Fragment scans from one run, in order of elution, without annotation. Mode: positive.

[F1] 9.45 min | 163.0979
#m/z;rel. int. %
54.035;77.7
72.938;7.3
81.045;64.6
95.061;14.8
97.076;5.2
113.964;27.5
121.064;6.6
121.076;6.6
122.071;92.9
123.079;7.4
131.974;4.9
136.087;51.8
146.071;5.1
163.098;100.0

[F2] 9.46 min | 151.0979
#m/z;rel. int. %
67.030;7.9
68.050;10.5
69.045;10.0
82.066;5.7
83.061;8.9
84.056;7.3
97.076;5.3
109.076;15.7
110.072;49.0
111.079;77.3
124.087;16.8
134.071;11.8
135.092;5.8
151.098;100.0

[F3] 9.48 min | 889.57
#m/z;rel. int. %
485.232;18.8
486.239;26.0
503.243;25.1
504.247;33.1
515.243;22.9
516.247;37.5
531.239;57.1
532.242;100.0
533.245;32.2
549.247;18.9
550.253;32.1
559.233;30.5
560.237;55.9
592.262;31.0

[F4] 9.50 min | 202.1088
#m/z;rel. int. %
79.029;4.4
93.045;5.8
119.060;3.0
120.056;18.3
121.064;4.8
134.071;4.0
161.082;100.0
162.089;6.3
175.098;4.2
179.092;5.5
202.109;19.0

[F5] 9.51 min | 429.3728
#m/z;rel. int. %
57.071;21.0
71.086;12.7
81.070;5.9
85.101;8.2
95.086;8.7
149.096;11.5
163.112;14.9
164.083;5.9
165.091;100.0
166.094;5.5
177.091;13.8
191.107;15.0
205.122;12.8
311.294;7.6

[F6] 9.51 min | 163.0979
#m/z;rel. int. %
54.035;79.2
72.938;5.8
81.045;62.8
82.053;4.8
95.061;12.7
97.076;5.2
113.964;28.7
121.064;7.4
121.076;5.9
122.071;91.8
123.079;6.4
136.087;52.4
146.071;4.9
163.098;100.0

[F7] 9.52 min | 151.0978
#m/z;rel. int. %
67.030;9.6
68.033;4.9
68.050;11.0
69.045;9.2
82.066;5.5
83.061;9.6
84.056;7.1
109.076;15.2
110.072;47.4
111.079;81.7
124.087;16.7
134.071;11.9
135.092;5.5
151.098;100.0

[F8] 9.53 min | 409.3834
#m/z;rel. int. %
57.071;10.8
69.070;19.2
81.070;65.2
83.086;21.9
95.086;100.0
107.086;21.7
109.101;41.4
121.101;24.5
123.117;27.1
133.101;11.7
135.117;23.5
137.132;81.5
147.117;11.9
149.133;19.8

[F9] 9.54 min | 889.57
#m/z;rel. int. %
485.233;17.8
486.238;23.0
503.243;22.4
504.247;33.5
515.242;21.0
516.247;35.7
531.239;53.6
532.242;100.0
533.245;30.2
549.247;18.6
550.252;24.1
559.233;29.1
560.237;54.7
592.263;29.4

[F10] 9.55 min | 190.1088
#m/z;rel. int. %
67.030;24.7
80.050;26.3
107.061;49.5
108.056;20.7
109.076;13.8
110.071;18.1
111.080;15.5
122.071;24.1
148.087;77.5
149.082;100.0
150.090;45.7
163.097;31.7
173.082;24.4
190.108;82.4

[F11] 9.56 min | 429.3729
#m/z;rel. int. %
57.071;17.4
71.086;13.7
81.070;5.9
85.102;6.9
95.086;6.0
149.096;9.7
163.112;14.1
164.083;11.4
165.091;100.0
166.094;5.2
175.112;5.3
177.091;11.8
191.106;13.0
205.122;13.0

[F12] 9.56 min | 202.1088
#m/z;rel. int. %
79.030;5.1
93.045;5.5
120.056;16.7
121.064;4.3
134.071;6.0
161.082;100.0
162.088;6.0
175.098;3.5
179.093;5.5
202.109;16.9

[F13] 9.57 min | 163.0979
#m/z;rel. int. %
54.035;69.2
72.938;6.6
81.045;58.9
95.061;11.9
97.076;5.0
113.964;26.8
121.063;7.1
121.076;7.1
122.071;87.8
123.080;8.3
131.974;4.2
136.087;48.4
146.071;6.5
163.098;100.0

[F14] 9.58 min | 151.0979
#m/z;rel. int. %
67.030;8.6
68.050;11.3
69.045;8.3
82.066;5.8
83.061;8.6
84.056;8.4
97.076;5.5
109.076;16.9
110.072;46.9
111.079;77.6
124.087;16.7
134.071;10.9
135.092;5.4
151.098;100.0

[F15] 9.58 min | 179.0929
#m/z;rel. int. %
56.014;56.5
68.050;7.4
95.061;31.7
97.040;34.5
97.076;8.7
110.072;15.8
112.087;9.1
136.087;23.2
137.082;100.0
137.105;7.3
138.102;16.5
161.082;8.6
162.102;13.0
179.093;23.0

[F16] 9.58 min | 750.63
#m/z;rel. int. %
65.899;0.6
65.904;0.6
65.907;0.5
74.097;0.8
85.077;2.0
87.092;0.6
95.086;0.8
465.354;0.6
466.359;0.6
750.633;100.0

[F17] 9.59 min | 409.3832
#m/z;rel. int. %
69.070;15.9
81.070;65.4
83.086;14.2
95.086;100.0
107.086;21.8
109.101;39.4
121.101;22.3
123.117;34.9
133.101;14.3
135.117;25.9
137.132;86.3
147.117;14.2
149.132;20.0
163.148;11.7

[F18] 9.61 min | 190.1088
#m/z;rel. int. %
66.035;13.3
67.030;17.7
80.050;28.8
107.061;44.2
108.056;15.8
110.072;13.5
122.072;18.1
147.066;11.9
148.087;63.1
149.082;100.0
150.090;34.4
163.098;23.8
173.082;21.7
190.108;65.9

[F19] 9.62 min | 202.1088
#m/z;rel. int. %
79.030;4.8
93.045;5.3
102.092;3.2
119.060;3.4
120.056;18.2
121.064;4.6
134.071;4.5
161.082;100.0
162.088;5.7
175.098;3.3
179.093;5.2
202.109;18.6

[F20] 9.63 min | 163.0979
#m/z;rel. int. %
54.035;77.5
72.938;7.2
81.045;64.3
95.061;14.0
97.076;4.5
113.964;29.6
121.064;7.1
121.076;6.4
122.071;94.8
123.079;5.7
131.974;5.0
136.087;51.7
146.071;5.0
163.098;100.0

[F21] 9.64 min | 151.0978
#m/z;rel. int. %
67.030;8.8
68.050;9.8
69.045;8.0
82.065;4.7
83.061;8.6
84.056;7.6
97.076;4.8
109.076;16.7
110.071;46.9
111.079;77.3
124.087;16.6
134.071;11.7
135.092;6.0
151.098;100.0

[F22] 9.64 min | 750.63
#m/z;rel. int. %
63.873;4.4
63.877;2.4
96.774;1.4
465.354;0.6
750.632;100.0

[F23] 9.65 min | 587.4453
#m/z;rel. int. %
64.082;79.2
69.070;30.3
81.070;27.3
95.086;50.2
123.117;26.2
177.091;29.0
269.117;91.5
283.133;39.5
311.164;84.4
313.216;32.1
365.211;36.8
407.257;100.0
449.305;88.2
450.306;31.2

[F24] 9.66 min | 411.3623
#m/z;rel. int. %
57.071;36.8
69.070;55.1
71.086;31.4
81.070;67.4
83.086;87.1
95.086;49.6
97.065;53.9
109.065;34.8
109.101;32.3
135.117;29.5
161.096;34.8
163.148;26.9
175.112;26.9
411.362;100.0

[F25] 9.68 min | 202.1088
#m/z;rel. int. %
68.050;3.1
79.029;5.0
93.045;5.0
102.092;3.3
120.056;16.1
121.064;4.0
134.071;5.3
161.082;100.0
162.089;6.5
175.098;4.2
179.093;5.0
202.109;16.4

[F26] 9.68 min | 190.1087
#m/z;rel. int. %
67.030;18.8
80.050;28.2
107.061;45.2
108.056;22.8
109.076;14.7
110.072;18.9
111.079;12.4
122.071;23.2
148.087;69.6
149.082;100.0
150.090;47.5
163.097;27.2
173.082;25.4
190.108;82.7

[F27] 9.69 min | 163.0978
#m/z;rel. int. %
54.035;71.5
72.938;7.6
81.045;60.8
95.061;12.0
97.076;5.3
113.964;34.5
121.064;5.7
121.076;7.2
122.071;84.8
123.080;7.8
131.974;6.1
136.087;46.0
146.071;5.8
163.098;100.0

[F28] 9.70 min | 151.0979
#m/z;rel. int. %
67.030;8.8
68.050;9.8
69.045;9.3
82.066;5.0
83.061;8.3
84.056;7.2
109.076;14.5
110.072;49.3
111.079;86.5
122.071;4.4
124.087;16.0
134.071;11.0
135.092;5.5
151.098;100.0

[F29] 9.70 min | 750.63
#m/z;rel. int. %
64.081;5.7
81.071;0.5
85.077;0.5
465.359;1.5
750.634;100.0

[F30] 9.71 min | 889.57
#m/z;rel. int. %
503.244;45.1
504.248;65.2
516.247;35.8
531.239;54.7
532.242;100.0
533.245;34.0
549.247;39.2
550.253;69.3
551.258;32.9
559.234;30.5
560.237;57.9
592.263;52.2
609.270;31.1
610.274;58.2

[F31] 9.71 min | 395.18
#m/z;rel. int. %
57.071;3.3
69.070;3.8
81.070;4.2
95.086;3.3
98.097;100.0
182.154;17.9
311.117;52.2
312.120;6.5

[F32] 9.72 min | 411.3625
#m/z;rel. int. %
55.055;21.6
57.071;14.3
64.000;3.9
69.071;32.7
71.086;7.1
81.070;8.5
83.050;3.4
83.086;100.0
84.089;4.0
97.065;45.1
97.102;9.4
109.065;33.6

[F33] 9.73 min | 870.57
#m/z;rel. int. %
459.218;17.3
460.224;7.4
461.234;3.3
492.252;3.6
519.239;8.8
531.239;7.2
532.245;5.3
533.255;100.0
592.268;33.9
593.276;94.6

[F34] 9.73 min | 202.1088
#m/z;rel. int. %
79.030;4.7
93.045;5.7
102.092;3.3
120.056;15.1
121.064;4.1
134.071;4.8
161.082;100.0
162.089;5.8
175.098;4.3
179.093;5.3
202.109;17.4

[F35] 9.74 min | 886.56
#m/z;rel. int. %
475.211;27.6
485.234;18.7
503.244;92.8
515.245;31.2
521.259;38.6
531.239;100.0
547.234;30.5
548.240;30.4
549.250;88.3
550.257;18.8
559.234;56.2
577.244;14.7
591.260;59.7
609.270;78.7

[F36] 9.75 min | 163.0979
#m/z;rel. int. %
54.035;71.9
72.938;9.0
80.037;4.7
81.045;55.8
95.061;11.9
113.964;38.0
121.064;6.7
121.076;6.7
122.071;88.1
123.079;5.9
131.974;8.4
136.087;49.0
146.071;4.6
163.098;100.0

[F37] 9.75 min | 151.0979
#m/z;rel. int. %
67.030;7.7
68.050;9.9
69.045;7.7
82.066;5.5
83.061;9.4
84.056;6.7
97.076;4.6
109.076;15.8
110.072;49.5
111.079;81.3
124.087;17.6
134.071;11.7
135.092;5.9
151.098;100.0

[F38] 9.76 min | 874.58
#m/z;rel. int. %
460.221;13.8
461.226;13.9
462.234;7.0
520.242;5.2
521.245;5.8
533.254;32.7
534.258;90.8
535.261;90.8
536.264;18.3
592.266;5.5
593.273;39.2
594.278;100.0
595.282;93.5
596.285;25.4

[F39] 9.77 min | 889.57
#m/z;rel. int. %
503.244;52.9
504.248;78.2
516.248;33.6
522.263;39.5
531.240;53.5
532.243;92.9
533.246;32.7
549.249;63.9
550.254;100.0
551.258;45.6
560.238;57.9
592.264;61.9
609.270;46.1
610.274;79.8

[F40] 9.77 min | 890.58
#m/z;rel. int. %
504.249;89.9
505.252;70.8
522.263;39.4
532.243;89.3
533.247;83.3
549.249;41.7
550.253;100.0
551.257;94.8
560.237;53.7
561.241;50.9
592.264;49.5
593.267;62.7
610.274;68.0
611.277;76.5

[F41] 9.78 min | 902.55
#m/z;rel. int. %
491.202;46.6
501.232;32.9
503.254;34.1
519.241;100.0
529.225;27.7
531.243;36.7
533.261;30.7
537.256;35.5
547.235;38.7
563.230;36.4
564.236;27.7
565.245;99.9
592.270;31.9
623.251;28.2

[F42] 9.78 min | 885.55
#m/z;rel. int. %
475.210;17.9
501.230;19.9
503.245;64.4
519.242;9.3
521.261;11.3
531.240;7.7
534.224;10.3
535.235;10.5
547.234;100.0
548.240;20.1
549.250;29.8
579.262;21.6
607.255;36.7
608.262;20.5

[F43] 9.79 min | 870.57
#m/z;rel. int. %
459.218;16.3
460.225;7.7
461.233;3.2
492.253;4.0
519.239;8.2
531.240;6.4
532.246;4.8
533.256;100.0
592.269;33.0
593.277;92.6

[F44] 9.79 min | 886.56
#m/z;rel. int. %
475.212;32.6
485.235;19.3
503.245;89.6
515.245;32.3
521.260;42.0
531.240;100.0
547.234;24.9
548.242;29.9
549.250;95.3
550.258;20.8
559.235;55.3
591.261;64.1
608.263;17.6
609.271;85.9

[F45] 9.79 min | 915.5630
#m/z;rel. int. %
475.211;18.7
531.240;64.6
532.244;18.9
535.235;16.9
548.242;15.4
549.251;100.0
550.254;23.6
577.245;96.0
578.248;23.5
591.261;36.8
608.264;34.0
609.271;80.0
610.276;14.5
637.266;32.1

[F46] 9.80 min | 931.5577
#m/z;rel. int. %
501.231;20.4
503.250;32.3
519.242;30.4
531.240;25.3
537.252;40.0
547.235;100.0
548.238;30.7
565.246;46.7
566.249;18.6
575.230;42.6
593.240;32.1
607.256;50.0
625.266;32.2
635.251;25.4

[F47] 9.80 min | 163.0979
#m/z;rel. int. %
54.035;91.7
72.938;7.6
81.045;69.1
95.061;12.9
97.076;5.6
113.964;30.5
121.064;6.8
121.076;5.7
122.072;100.0
123.079;6.2
131.974;5.3
136.087;52.0
140.082;5.2
163.098;97.3

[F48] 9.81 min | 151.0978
#m/z;rel. int. %
67.030;10.5
68.033;5.4
68.050;10.8
69.045;9.7
82.066;5.6
83.061;9.3
84.056;7.0
97.077;5.2
109.077;15.9
110.072;47.9
111.079;81.6
124.087;15.8
134.071;10.6
151.098;100.0

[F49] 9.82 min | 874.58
#m/z;rel. int. %
460.221;14.1
461.226;15.0
462.232;8.1
520.240;5.3
521.245;5.8
533.254;31.6
534.257;90.8
535.260;85.0
536.263;18.7
592.267;5.5
593.273;40.8
594.277;100.0
595.281;96.7
596.283;25.7

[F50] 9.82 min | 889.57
#m/z;rel. int. %
476.216;31.1
503.245;54.2
504.249;79.4
516.249;33.4
522.263;41.2
531.240;52.0
532.244;92.6
549.249;64.0
550.254;100.0
551.259;47.0
560.238;57.2
592.265;59.3
609.271;42.5
610.275;78.4

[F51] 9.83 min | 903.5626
#m/z;rel. int. %
459.218;47.7
460.225;30.7
491.200;31.8
503.253;30.7
519.242;100.0
520.246;45.7
531.241;63.7
533.259;51.6
537.255;44.5
547.235;40.4
565.246;75.0
566.250;35.3
592.270;69.1
597.273;29.6

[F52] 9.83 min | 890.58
#m/z;rel. int. %
504.248;83.0
505.252;67.8
522.264;39.5
532.243;86.9
533.246;92.8
549.248;45.5
550.253;100.0
551.257;98.3
560.238;54.5
561.241;54.2
592.265;49.0
593.267;59.6
610.274;68.5
611.278;82.2

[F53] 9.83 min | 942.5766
#m/z;rel. int. %
459.219;60.3
460.226;44.3
475.212;45.0
503.247;49.9
519.244;84.9
531.241;72.2
533.260;76.8
535.235;45.2
547.235;87.5
549.252;47.9
579.222;56.6
592.269;85.4
607.257;57.1
608.264;100.0

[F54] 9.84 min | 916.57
#m/z;rel. int. %
475.211;18.0
531.240;54.2
532.244;30.2
535.235;18.9
549.251;100.0
550.254;53.3
577.246;83.5
578.249;46.9
591.261;29.2
592.265;23.4
608.263;30.2
609.271;79.9
610.275;40.6
637.266;26.7

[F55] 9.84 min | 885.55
#m/z;rel. int. %
475.209;16.5
501.230;19.6
503.246;65.2
519.242;9.7
521.261;11.4
531.240;8.7
534.226;9.9
535.227;9.9
547.234;100.0
548.240;21.0
549.250;33.8
579.262;21.0
607.256;35.5
608.263;20.6

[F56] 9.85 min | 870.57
#m/z;rel. int. %
459.218;16.1
460.225;7.3
461.233;3.5
492.253;4.2
519.240;8.4
520.245;3.1
531.241;6.9
532.246;4.4
533.256;100.0
591.260;3.1
592.269;34.9
593.277;94.7

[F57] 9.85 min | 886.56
#m/z;rel. int. %
475.212;34.1
485.235;19.5
503.246;89.4
515.246;31.5
521.260;39.3
531.240;100.0
547.235;25.3
548.242;28.8
549.251;97.6
550.258;21.5
559.235;56.9
591.261;60.5
608.263;19.8
609.272;85.4

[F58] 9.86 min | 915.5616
#m/z;rel. int. %
475.211;15.8
531.239;53.3
532.243;14.7
535.233;17.5
548.240;12.5
549.250;100.0
550.253;23.0
577.245;94.2
578.248;19.7
591.260;30.5
608.263;37.5
609.270;79.8
610.274;14.8
637.265;33.5

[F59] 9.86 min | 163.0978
#m/z;rel. int. %
54.035;86.4
72.938;6.6
81.045;66.3
95.061;10.8
97.077;5.0
113.964;34.4
121.064;6.1
121.076;6.6
122.072;96.1
123.079;6.1
131.974;5.8
136.087;48.9
146.071;4.9
163.098;100.0

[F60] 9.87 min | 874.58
#m/z;rel. int. %
460.221;14.1
461.226;14.1
462.232;7.4
520.241;5.0
521.245;5.3
533.255;31.7
534.258;90.2
535.261;85.9
536.264;17.9
592.268;5.5
593.273;38.4
594.278;100.0
595.282;94.7
596.284;24.0

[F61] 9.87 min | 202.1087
#m/z;rel. int. %
79.030;5.1
93.045;6.3
102.092;3.1
119.061;3.5
120.056;17.6
121.064;4.3
134.071;5.9
161.082;100.0
162.088;6.5
175.098;3.6
179.093;5.0
202.109;19.4

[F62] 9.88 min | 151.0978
#m/z;rel. int. %
67.030;11.8
68.033;5.7
68.050;9.5
69.045;10.1
82.066;5.0
83.061;7.9
84.056;7.9
109.077;15.6
110.072;47.3
111.079;75.1
124.087;16.3
134.071;11.3
135.092;5.1
151.098;100.0

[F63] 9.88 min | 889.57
#m/z;rel. int. %
476.215;32.1
503.244;51.2
504.249;80.3
516.248;33.1
522.263;40.7
531.240;50.6
532.243;100.0
549.249;65.4
550.254;96.6
551.258;43.6
560.237;57.6
592.264;57.4
609.270;43.8
610.274;82.1

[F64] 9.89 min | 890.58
#m/z;rel. int. %
504.248;83.6
505.252;64.5
523.265;38.3
532.242;92.3
533.246;91.5
549.248;43.8
550.253;100.0
551.257;96.4
560.237;53.5
561.241;54.5
592.264;51.0
593.266;62.7
610.274;76.9
611.277;84.6

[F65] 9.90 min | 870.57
#m/z;rel. int. %
459.217;16.0
460.224;6.8
461.232;3.5
492.252;4.0
519.238;8.6
531.239;6.5
532.245;4.5
533.255;100.0
592.268;33.5
593.276;92.1

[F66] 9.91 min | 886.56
#m/z;rel. int. %
475.211;35.3
485.234;19.1
503.244;92.7
515.245;32.8
521.259;41.1
531.239;100.0
547.234;31.1
548.240;33.6
549.250;97.1
550.257;21.3
559.234;58.0
591.260;63.0
608.262;19.0
609.270;81.9

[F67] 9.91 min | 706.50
#m/z;rel. int. %
57.071;4.9
383.141;11.7
439.203;55.1
440.206;6.8
495.266;100.0
496.269;17.2
551.328;12.0

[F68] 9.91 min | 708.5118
#m/z;rel. int. %
57.070;7.1
383.140;12.9
384.143;5.6
439.203;51.9
440.206;24.3
441.210;4.4
495.266;100.0
496.269;54.3
497.272;11.9
551.329;12.1
552.332;5.9

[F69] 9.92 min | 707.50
#m/z;rel. int. %
57.071;6.9
383.141;14.9
384.144;4.0
439.203;54.0
440.207;19.2
495.266;100.0
496.269;38.1
497.272;4.3
551.329;10.8
552.332;5.1

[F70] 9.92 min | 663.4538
#m/z;rel. int. %
57.071;14.6
327.077;9.7
383.141;44.7
384.145;5.8
439.203;100.0
440.207;13.0
495.266;96.3
496.269;15.7

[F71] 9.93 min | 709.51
#m/z;rel. int. %
57.071;8.3
383.141;14.5
384.144;5.9
439.203;56.3
440.207;30.8
441.209;6.7
495.266;100.0
496.269;65.5
497.272;15.3
551.328;10.3
552.332;9.3

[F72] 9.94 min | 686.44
#m/z;rel. int. %
89.060;1.2
686.438;100.0

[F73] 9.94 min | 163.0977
#m/z;rel. int. %
54.035;72.9
72.938;6.6
81.045;62.5
95.061;13.4
97.077;6.2
113.964;29.0
121.064;6.3
121.076;8.1
122.072;91.5
123.081;6.0
136.087;50.5
140.082;4.0
146.071;5.3
163.098;100.0

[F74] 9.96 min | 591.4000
#m/z;rel. int. %
250.101;16.2
289.137;23.8
290.140;18.7
306.163;21.9
307.166;18.5
421.209;15.2
422.212;39.2
423.208;23.9
477.271;16.9
478.274;54.1
479.271;36.0
534.337;48.1
535.333;31.1
591.397;100.0

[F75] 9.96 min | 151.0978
#m/z;rel. int. %
67.030;5.7
68.050;7.8
69.045;6.8
82.066;4.8
83.061;7.5
84.056;6.5
95.061;3.8
109.076;13.5
110.072;41.1
111.079;86.8
124.087;15.6
134.071;11.2
135.092;5.4
151.098;100.0

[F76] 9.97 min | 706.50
#m/z;rel. int. %
57.071;6.1
383.141;12.9
439.203;49.8
440.207;7.2
495.266;100.0
496.270;18.1
551.329;10.4
706.505;8.3

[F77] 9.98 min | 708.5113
#m/z;rel. int. %
57.071;4.9
383.140;10.7
384.144;3.6
439.203;49.6
440.206;17.2
441.209;3.2
495.266;100.0
496.269;34.7
497.275;6.3
551.328;12.1
552.332;3.1

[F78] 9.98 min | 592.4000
#m/z;rel. int. %
250.101;13.9
289.137;19.8
290.139;15.5
291.134;15.7
306.163;17.6
422.211;16.1
423.207;56.2
424.209;20.4
478.273;16.1
479.270;73.8
480.272;32.8
535.335;59.8
536.337;29.1
592.398;100.0

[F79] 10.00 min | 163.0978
#m/z;rel. int. %
54.035;76.5
72.938;9.3
81.045;59.5
95.061;14.9
97.076;5.1
113.964;37.6
121.064;5.7
121.076;7.1
122.071;87.4
123.080;7.2
131.974;6.8
136.087;51.5
146.071;6.4
163.098;100.0

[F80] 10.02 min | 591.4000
#m/z;rel. int. %
250.100;14.1
289.137;21.5
290.140;17.9
306.164;21.1
307.166;17.4
421.207;14.8
422.211;34.9
423.205;22.4
477.270;13.9
478.274;55.2
479.269;35.9
534.337;42.9
535.334;29.3
591.396;100.0

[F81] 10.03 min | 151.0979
#m/z;rel. int. %
67.030;9.1
68.033;4.7
68.050;9.3
69.045;7.2
83.061;8.5
84.056;6.1
97.076;4.6
109.076;14.0
110.072;44.6
111.079;82.0
124.087;15.7
134.071;9.8
135.092;6.2
151.098;100.0

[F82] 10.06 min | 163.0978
#m/z;rel. int. %
54.035;71.8
72.938;8.0
81.045;54.2
95.061;14.2
97.076;5.3
113.964;36.5
121.064;6.5
121.076;7.0
122.071;86.9
123.080;8.8
131.974;5.9
136.087;48.6
146.071;7.8
163.098;100.0

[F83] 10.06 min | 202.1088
#m/z;rel. int. %
79.030;6.2
93.045;6.2
102.092;4.4
114.956;3.8
119.061;3.8
120.056;17.8
121.064;5.4
134.071;5.6
161.082;100.0
162.089;6.3
175.098;3.5
179.093;6.2
202.109;21.5

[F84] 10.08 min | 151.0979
#m/z;rel. int. %
67.030;8.7
68.050;9.9
69.045;10.4
82.066;5.7
83.061;9.0
84.056;7.2
95.061;4.6
109.076;15.3
110.072;48.5
111.079;82.6
124.087;16.5
134.071;11.5
135.092;5.0
151.098;100.0

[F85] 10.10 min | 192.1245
#m/z;rel. int. %
59.061;14.1
109.076;37.1
110.072;58.3
111.080;21.5
112.087;24.0
124.087;20.3
134.071;20.5
136.087;15.1
149.082;39.0
150.102;43.3
151.098;52.4
152.106;24.3
175.098;42.5
192.124;100.0

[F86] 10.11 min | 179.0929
#m/z;rel. int. %
56.014;59.1
68.050;8.6
95.061;30.0
97.040;33.3
97.076;9.0
110.072;13.8
112.087;7.9
136.087;25.1
137.082;100.0
137.106;6.1
138.102;17.4
161.082;8.0
162.102;14.8
179.093;22.8

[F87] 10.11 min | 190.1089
#m/z;rel. int. %
67.030;24.6
80.050;30.6
107.061;57.6
108.056;22.4
109.076;14.8
110.072;22.3
122.071;26.3
124.087;14.1
148.087;76.3
149.082;100.0
150.090;46.4
163.098;30.0
173.082;27.5
190.108;87.6

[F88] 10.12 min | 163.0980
#m/z;rel. int. %
54.035;69.2
72.938;6.3
81.045;53.1
95.061;12.9
97.076;4.9
113.964;29.6
121.064;5.7
121.076;6.9
122.072;82.4
123.079;6.6
131.974;6.4
136.087;47.2
146.071;5.9
163.098;100.0

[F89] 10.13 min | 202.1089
#m/z;rel. int. %
63.906;3.1
79.030;5.0
93.045;5.7
114.956;3.8
119.061;3.6
120.056;15.8
121.064;4.1
134.072;4.2
161.082;100.0
162.089;5.6
175.098;4.7
179.093;5.6
202.109;18.9

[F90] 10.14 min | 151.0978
#m/z;rel. int. %
67.030;10.2
68.033;5.4
68.050;9.0
69.045;10.3
82.066;5.3
83.061;8.7
84.056;8.3
109.076;17.6
110.072;48.2
111.079;82.5
124.087;16.7
134.071;12.0
135.092;5.7
151.098;100.0

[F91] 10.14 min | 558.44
#m/z;rel. int. %
95.086;5.2
377.247;7.5
378.251;3.2
401.284;3.7
419.294;100.0
420.298;50.2
421.301;4.4
514.376;5.6
515.382;3.0
558.441;11.4

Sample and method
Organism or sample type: Euphorbiaceae
MS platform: Q-Exactive Plus
Preparation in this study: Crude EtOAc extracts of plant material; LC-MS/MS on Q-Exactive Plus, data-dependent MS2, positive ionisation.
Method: Q-Exactive Plus, ddMS2, positive mode
Material: plant crude extract
Setting: New Caledonia
Extract: ethyl acetate
Project: New Caledonian Euphorbiaceae part2
